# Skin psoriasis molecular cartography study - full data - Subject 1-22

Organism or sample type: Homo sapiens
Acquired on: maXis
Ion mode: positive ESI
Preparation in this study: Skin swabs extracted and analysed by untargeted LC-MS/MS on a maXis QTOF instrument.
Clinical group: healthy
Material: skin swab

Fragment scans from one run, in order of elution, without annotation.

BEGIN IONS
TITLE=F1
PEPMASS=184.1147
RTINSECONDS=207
184.1139 100
181.1276 9
181.0643 4
180.9611 5
180.8550 5
180.1208 12
179.1082 25
178.9860 12
177.9754 9
177.9548 5
173.0833 6
170.0510 8
165.0591 5
164.0088 6
163.1123 10
162.0101 7
161.0977 34
159.9690 40
141.9582 13
115.0619 8
105.0348 10
99.9479 7
97.9682 5
97.0483 9
77.0093 10
END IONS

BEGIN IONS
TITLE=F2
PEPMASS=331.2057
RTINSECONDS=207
313.1917 65
291.0033 60
289.0629 36
283.9141 68
279.1458 100
265.0859 47
243.1587 63
225.0948 47
224.0115 36
194.9144 58
173.1302 54
167.0692 62
137.0584 83
END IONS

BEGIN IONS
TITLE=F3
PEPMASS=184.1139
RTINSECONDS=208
184.1134 100
181.1234 11
180.1112 19
179.1112 51
177.9787 15
163.1116 21
161.1016 37
159.9637 28
143.1088 19
143.0879 16
141.9798 14
141.9593 17
137.0924 14
113.9694 11
110.8598 6
END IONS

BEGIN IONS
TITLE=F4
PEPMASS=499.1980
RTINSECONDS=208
499.1957 100
497.2049 7
481.2515 8
443.0981 9
440.1789 6
433.0112 9
385.1387 13
379.0991 6
367.0468 15
355.1180 5
341.2200 15
314.0939 9
313.1766 11
313.0924 25
309.0188 12
308.9924 7
299.1474 10
275.0812 11
236.1120 8
229.0148 8
185.0806 18
185.0367 12
181.0387 10
178.0548 11
169.0494 22
157.0681 7
151.0400 21
145.0494 8
END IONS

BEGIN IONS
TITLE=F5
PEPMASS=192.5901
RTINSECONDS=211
187.0218 28
175.0905 28
151.0429 41
113.1103 100
97.0160 53
END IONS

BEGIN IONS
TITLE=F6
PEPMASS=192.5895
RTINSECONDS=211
184.0334 63
183.0254 87
162.0754 100
134.1051 90
113.1085 47
END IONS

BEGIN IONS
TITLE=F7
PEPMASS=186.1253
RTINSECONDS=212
181.1286 23
169.0936 8
164.1124 11
163.1178 100
162.0975 6
155.1104 8
145.1054 14
135.0813 10
133.1031 3
125.9843 8
120.0481 3
115.0573 8
97.9886 8
95.0171 11
75.0270 6
END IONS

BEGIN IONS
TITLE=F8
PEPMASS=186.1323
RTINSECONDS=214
186.1307 80
184.1185 7
182.1196 8
181.1242 43
181.0840 8
177.0128 10
173.9472 5
170.1050 8
164.1155 6
163.1138 100
163.0907 6
162.1030 7
159.9562 4
151.0785 11
146.1035 7
145.1017 9
95.0145 7
93.0384 12
75.0300 8
END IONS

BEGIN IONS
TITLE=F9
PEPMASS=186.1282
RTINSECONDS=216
186.1283 59
182.1275 18
181.9484 8
181.1245 35
165.9820 3
164.1048 7
163.1151 100
162.1059 7
146.9592 6
145.1026 12
127.0962 8
123.0823 4
121.0730 12
114.9721 9
97.0322 14
86.1001 13
83.0873 23
79.0197 10
END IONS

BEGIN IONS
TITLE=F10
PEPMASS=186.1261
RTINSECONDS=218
186.1290 100
181.9460 14
181.1284 27
181.0915 3
169.1184 18
167.1090 14
164.1109 14
163.1177 68
146.8501 6
145.1045 14
127.0950 13
97.0306 13
END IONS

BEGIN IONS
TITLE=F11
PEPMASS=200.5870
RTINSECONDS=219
199.0468 42
198.0320 53
196.0736 100
191.1371 43
183.0203 46
182.0227 41
178.9687 38
178.0646 40
159.9615 37
155.0539 45
125.0836 43
123.0441 35
108.9054 8
END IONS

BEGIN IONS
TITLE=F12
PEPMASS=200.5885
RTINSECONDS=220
198.0356 16
197.0794 22
196.0765 100
196.0172 15
191.1422 35
185.1151 17
184.0292 14
183.0253 20
181.1224 14
178.0665 47
176.9847 15
163.1012 14
160.1885 4
155.9711 20
143.0475 14
113.1093 18
101.0568 17
END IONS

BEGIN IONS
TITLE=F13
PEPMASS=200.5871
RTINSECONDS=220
199.0406 13
198.0380 41
197.0287 10
196.0742 100
191.1370 15
189.0073 16
183.1100 5
183.0269 10
179.0680 10
178.7833 15
178.0648 20
177.9728 9
170.0681 31
165.0583 12
160.9672 18
156.1380 17
151.0503 16
113.1047 46
112.1017 10
109.0980 11
99.0936 16
END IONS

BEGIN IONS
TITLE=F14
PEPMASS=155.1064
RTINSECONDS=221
155.1041 100
153.0890 31
139.0731 22
138.0998 24
137.1294 9
137.0917 39
136.0154 42
119.0915 26
113.9630 36
109.1041 27
95.0845 36
91.0523 15
85.0312 43
END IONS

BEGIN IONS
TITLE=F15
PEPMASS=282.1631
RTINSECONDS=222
277.0245 90
267.2831 22
243.0495 37
221.2255 100
END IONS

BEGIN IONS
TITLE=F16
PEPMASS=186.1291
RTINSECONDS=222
186.1281 75
182.1269 5
181.9498 4
181.1232 27
179.9773 5
177.0147 4
167.1077 7
165.1244 4
164.1126 11
163.1147 100
163.0020 6
145.1052 14
143.0865 3
137.0976 5
127.0935 5
108.0492 4
100.9335 8
99.0672 5
END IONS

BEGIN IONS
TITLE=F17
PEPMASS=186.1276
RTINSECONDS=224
186.1292 100
184.1049 4
182.1221 3
181.9471 3
181.1242 24
177.0170 4
165.1183 3
165.0407 2
164.1239 7
163.1152 77
162.0949 4
147.0843 4
145.1032 12
143.0877 5
135.0760 3
127.0732 5
125.0283 4
123.9489 4
115.0608 7
114.9658 4
95.0186 5
93.0327 4
79.0197 5
END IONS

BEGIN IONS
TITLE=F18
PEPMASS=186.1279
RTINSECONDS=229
186.1295 49
182.1262 6
181.1236 28
181.0492 3
164.1163 12
163.1137 100
157.1702 3
145.1047 15
144.9925 4
135.0806 7
127.0897 3
99.0676 5
75.0289 5
END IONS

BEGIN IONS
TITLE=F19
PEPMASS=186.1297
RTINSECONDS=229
186.1277 70
182.1236 3
181.1245 26
167.1162 5
164.1199 3
163.1144 100
146.0989 5
145.1067 15
143.0850 5
140.9983 4
131.9718 4
127.0952 14
99.0607 3
95.0894 5
83.0829 6
79.0228 5
END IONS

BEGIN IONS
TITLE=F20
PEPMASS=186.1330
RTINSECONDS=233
182.1246 7
181.1246 37
164.1158 11
163.1133 100
145.1039 16
128.0886 5
127.0923 12
109.0644 5
107.0546 4
95.0144 4
93.0382 3
END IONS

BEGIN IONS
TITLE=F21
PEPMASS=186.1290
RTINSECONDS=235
186.1276 64
182.1280 3
181.9489 5
181.1234 26
177.0214 3
165.0317 3
164.1181 11
163.1134 100
159.9730 2
145.1030 14
144.9621 3
121.1029 3
121.0677 3
99.0669 7
95.0151 3
93.0330 3
80.0244 2
END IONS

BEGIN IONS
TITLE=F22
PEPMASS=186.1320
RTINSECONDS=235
186.1284 73
182.1207 4
181.1236 59
181.0122 2
169.0442 4
164.1402 3
164.1134 11
163.1134 100
145.9273 5
145.1063 6
127.0954 14
107.0563 4
103.0606 8
101.0882 3
93.0314 5
79.0210 7
75.0262 4
END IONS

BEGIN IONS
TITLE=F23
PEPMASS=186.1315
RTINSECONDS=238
186.1301 97
182.1187 5
181.1218 30
181.0994 6
171.9495 2
167.1080 4
165.1131 4
165.0112 2
164.1132 18
163.1142 100
161.9620 3
159.0058 4
146.1069 4
145.1010 11
143.9619 4
127.0945 14
121.0635 4
99.0629 18
96.0139 3
79.0213 4
75.0307 5
END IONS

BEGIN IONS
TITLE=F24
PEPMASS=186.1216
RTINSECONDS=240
182.1291 2
181.1227 25
169.1096 4
164.1191 7
163.1143 100
151.0756 3
145.1106 6
128.0857 4
127.0980 4
107.0524 2
101.0596 3
93.0355 4
77.0068 2
END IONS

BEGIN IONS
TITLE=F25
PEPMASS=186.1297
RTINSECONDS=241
186.1290 77
182.1262 6
181.1252 24
180.9478 4
164.1236 8
163.1152 100
162.0005 3
146.9612 5
146.1062 2
145.1047 18
142.9639 2
141.1256 3
128.0972 3
127.0927 8
125.0617 3
109.0640 4
93.0388 2
75.0269 4
END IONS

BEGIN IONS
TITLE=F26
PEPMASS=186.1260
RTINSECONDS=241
186.1295 76
183.1248 2
182.1182 2
181.1248 28
181.0975 3
164.1206 4
163.9342 3
163.1137 100
163.0449 2
146.1088 3
145.1023 18
135.0833 3
128.0978 4
127.0927 8
125.0528 2
121.0652 5
119.9590 2
107.0505 5
99.0651 5
97.0303 3
95.0140 5
79.0558 2
79.0201 3
END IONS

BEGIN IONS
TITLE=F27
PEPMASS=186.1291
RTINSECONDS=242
186.1301 100
183.1256 3
181.9467 3
181.1236 43
164.1134 14
163.1134 84
147.0829 2
146.1128 3
145.1033 15
141.0468 2
128.1030 6
127.0950 13
125.0609 3
107.0587 5
END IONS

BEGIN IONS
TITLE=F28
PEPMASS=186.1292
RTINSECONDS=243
186.1293 81
182.1297 3
181.9525 7
181.1220 42
181.0285 3
180.0193 5
179.9539 3
177.0243 2
164.1148 13
163.1133 100
163.0441 3
145.1057 16
144.9957 3
142.9725 3
127.0936 12
95.0164 3
93.0370 7
89.0414 4
END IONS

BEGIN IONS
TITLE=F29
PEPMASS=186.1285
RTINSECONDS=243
186.1306 61
181.9508 3
181.1230 41
177.0132 2
174.8416 2
174.0044 2
169.0804 3
168.1197 3
167.1060 5
164.1119 13
163.1137 100
161.9617 3
161.0893 3
159.0648 3
146.1042 4
145.1022 14
127.0951 7
105.0404 3
97.9889 3
79.0223 4
75.0264 7
END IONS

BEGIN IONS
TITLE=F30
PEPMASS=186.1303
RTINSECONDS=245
186.1297 91
182.1261 4
181.1240 32
181.0487 2
170.0795 3
167.1454 2
164.1151 17
163.9400 4
163.1142 100
147.0970 2
145.1029 7
127.0956 3
125.0283 4
118.9832 4
117.0332 3
113.1007 2
107.0585 3
89.0463 4
END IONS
